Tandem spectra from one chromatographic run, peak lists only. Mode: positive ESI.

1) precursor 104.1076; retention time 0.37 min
58.0646 646
59.0720 72
60.0802 1000
87.0412 20

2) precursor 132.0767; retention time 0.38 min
58.0628 33
86.0951 43
90.0562 154
114.0634 7
126.0215 315
132.0757 1000

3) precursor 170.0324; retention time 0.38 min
126.0200 234
132.0765 1000
132.1004 139
152.0225 317
170.0320 904

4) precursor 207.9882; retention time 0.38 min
109.9195 14
124.0838 14
126.0204 44
132.0766 710
132.1407 45
152.0203 335
152.0279 104
154.8796 49
165.9660 353
169.9837 215
170.0342 1000
170.0639 68
170.0912 110
170.1880 144
207.9863 423

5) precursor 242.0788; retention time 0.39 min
112.8972 224
114.8938 185
119.9299 30
120.9204 46
132.0821 207
142.1616 82
152.0203 264
165.9663 471
169.9876 54
170.0325 1000
170.1956 54
183.0023 158
188.8187 114
189.9832 19
207.9901 627
208.0164 80
225.1083 21
242.0756 411

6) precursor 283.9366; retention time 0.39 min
110.0312 27
135.0315 26
136.0602 1000
152.0555 428
153.0465 28
165.9653 47
170.0343 94
170.0970 36
185.9593 271
188.8190 33
201.9320 894
207.9862 182
209.9855 29
242.0815 105
242.1558 39
242.2841 35
268.1066 476
283.9352 146

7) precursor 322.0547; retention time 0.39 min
136.0620 205
152.0564 326
153.0399 46
165.9712 32
170.0319 61
185.9620 230
201.9315 1000
207.9411 28
207.9931 91
242.0760 45
242.2976 30
268.1031 382
283.9162 33
283.9397 135
284.0485 57
284.0957 111
284.1261 47
322.0590 237

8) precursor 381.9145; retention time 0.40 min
136.0665 27
152.0548 69
185.9583 78
201.9323 1000
207.9865 59
209.9881 26
242.0796 26
267.9727 37
268.1018 120
283.9369 165
284.0303 25
284.0992 56
284.1205 26
299.9098 118
322.0527 161
322.1105 27
322.1391 65
322.2147 25

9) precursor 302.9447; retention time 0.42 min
122.9254 32
136.9385 235
138.9383 841
186.9957 30
201.9330 1000
202.9690 151
204.9288 55
218.9459 44
220.9397 184
283.1460 30
284.8026 40
284.9679 82
285.1092 185
299.9096 131
300.0122 39
300.1282 30
300.1572 65
302.9467 145

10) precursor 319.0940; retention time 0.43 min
122.9244 10
136.9396 262
138.9375 378
201.9350 6
218.9421 329
220.9010 18
220.9406 168
234.9161 129
236.9147 88
274.9093 11
300.1511 6
303.1181 16
316.9184 147
317.1162 308
317.1808 5
317.2353 5
319.0947 1000

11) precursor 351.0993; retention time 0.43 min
112.8947 21
136.9393 39
138.9378 120
218.9411 154
220.9384 104
221.0648 10
234.9200 52
236.9118 62
253.0864 38
268.8276 15
269.1165 11
316.9219 74
317.1151 153
318.9200 97
319.0942 1000
319.1444 15
319.1838 14
351.0991 279

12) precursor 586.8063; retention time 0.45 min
136.9379 383
218.9422 352
234.9165 891
236.9141 323
292.8767 1000
308.8457 422
316.9182 717
318.9199 243
332.8944 538
390.8539 251
414.8965 385
416.8958 279
429.2149 610
488.8260 639
512.8691 378
514.8663 396
555.1759 266
586.8096 394

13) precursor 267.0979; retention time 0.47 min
121.0659 35
133.1004 26
136.9396 1000
155.0473 10
177.0335 11
203.1504 33
218.9444 182
218.9814 37
219.1744 28
221.1233 12
249.1799 37
267.0994 407

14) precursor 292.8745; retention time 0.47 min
96.9281 37
112.8972 673
133.1041 43
136.9395 525
155.0435 37
168.9478 42
183.1182 60
218.9441 368
219.0870 59
219.1744 149
249.1844 43
267.0070 32
267.0599 45
267.0735 39
267.0990 1000
267.1461 408
267.1989 53
292.8759 126

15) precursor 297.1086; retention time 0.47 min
133.0647 337
149.0224 254
150.0266 172
206.0866 76
218.9452 148
267.1026 420
267.1582 108
280.1740 62
292.8767 114
293.1164 397
293.1528 136
294.9307 249
295.0142 1000
295.0991 375
295.1304 454
295.1566 161
295.2261 112
297.1115 765

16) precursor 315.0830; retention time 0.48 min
59.0618 135
133.0626 76
136.9404 73
149.0222 154
150.0260 99
169.1233 59
267.1028 187
293.1095 90
294.9372 78
295.0122 465
295.1018 88
295.1312 274
295.1545 161
297.0110 107
297.1070 494
297.1451 423
297.2000 121
315.0840 1000

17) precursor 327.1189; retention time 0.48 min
136.9410 55
149.0222 87
174.9945 64
267.1004 86
294.9272 78
295.0162 317
295.0964 66
295.1302 248
295.1907 75
297.1045 84
297.1193 184
297.1498 237
297.2211 60
315.0873 895
315.1315 169
315.1676 183
315.1946 61
327.1217 1000

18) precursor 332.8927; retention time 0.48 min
136.9401 1000
234.9167 613
251.1249 19
267.0990 26
294.9282 20
295.0175 55
295.1193 20
295.1442 33
295.1920 25
297.1074 61
297.1491 42
315.0855 217
315.1374 18
315.1700 53
327.0096 19
327.0850 45
327.1250 368
332.8970 123

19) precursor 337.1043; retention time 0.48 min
59.0618 114
136.9401 347
176.8761 65
234.9176 979
255.1030 65
295.0186 93
295.1313 61
297.1087 85
297.1369 49
315.0832 308
327.0753 56
327.1227 435
327.1532 128
332.8966 233
333.1094 82
333.1469 95
333.1659 107
337.1059 1000

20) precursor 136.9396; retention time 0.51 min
67.0557 47
136.9404 1000

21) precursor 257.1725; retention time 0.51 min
106.0356 49
131.0843 67
137.0957 54
159.0774 49
161.1286 46
163.0737 1000
164.0781 236
173.1287 52
195.1388 192
197.0967 41
207.1441 47
213.1491 120
230.1547 46
239.1020 47
239.1283 176
239.1555 67
239.1799 58
240.1288 89

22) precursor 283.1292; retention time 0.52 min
114.9595 96
119.0481 183
133.0678 119
135.0789 709
137.0975 106
147.0677 231
149.0221 409
150.0247 497
151.0274 719
163.0756 276
213.1445 123
239.1521 142
240.1350 140
261.1101 987
261.1823 96
281.1165 585
281.1411 1000
281.2208 126

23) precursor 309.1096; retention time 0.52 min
112.8935 120
133.0630 126
135.0790 151
149.0214 121
150.0237 223
151.0279 414
257.1406 231
261.1084 637
263.1926 127
281.1064 236
281.1295 796
281.1626 224
281.1810 132
283.0911 215
283.1239 1000
283.1549 381
283.1891 128
309.1070 339

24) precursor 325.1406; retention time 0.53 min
135.0775 77
151.0260 149
239.1238 130
240.1322 112
257.1415 106
261.1101 504
265.2031 98
281.1163 238
281.1422 363
281.1835 106
283.0989 237
283.1306 556
283.1914 130
309.1128 219
309.1504 758
309.1729 188
309.2214 111
325.1414 1000

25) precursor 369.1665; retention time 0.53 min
197.0739 78
226.1502 76
257.1449 131
261.1079 338
281.1199 210
281.1436 183
281.1628 80
281.2202 103
283.1057 114
283.1370 386
283.1908 157
309.1087 176
309.1486 530
325.0957 169
325.1348 876
325.1888 256
325.2449 414
369.1691 1000

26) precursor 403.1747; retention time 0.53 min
119.0471 504
261.1121 294
281.1197 353
281.1454 257
283.1200 299
305.1405 161
309.1113 144
309.1411 297
325.1038 183
325.1452 1000
325.1927 170
325.2563 157
369.0798 204
369.1367 232
369.1626 747
369.1901 349
369.2121 136
403.1772 668

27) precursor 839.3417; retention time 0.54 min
409.1614 51
425.1353 375
451.7273 12
453.1665 1000
839.3405 205

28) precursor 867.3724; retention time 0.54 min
425.1361 29
451.7310 54
453.1671 1000
454.0581 147
454.2534 54
454.3943 191
454.7213 377
454.8830 186
455.0638 91
839.3469 19
867.3722 336

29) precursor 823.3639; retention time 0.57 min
193.0488 13
409.1568 334
409.2071 12
437.1921 1000
453.1657 972
454.1757 14
551.1428 40
551.3223 56
577.1326 562
594.1588 277
594.3688 121
823.3614 284

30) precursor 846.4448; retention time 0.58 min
119.0852 131
135.0800 48
281.1382 138
295.1176 40
397.1998 41
413.8936 22
415.2100 1000
430.8655 15
432.2365 569
437.1932 16
846.4410 411

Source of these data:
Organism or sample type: Mus musculus
Time: 1 year old
Sex: female
Method: QTOF positive mode
Material: retinal tissue
Genotype: ABCA1/ABCG1 double knockout, RPE specific (Tyrosinase Cre)
Project: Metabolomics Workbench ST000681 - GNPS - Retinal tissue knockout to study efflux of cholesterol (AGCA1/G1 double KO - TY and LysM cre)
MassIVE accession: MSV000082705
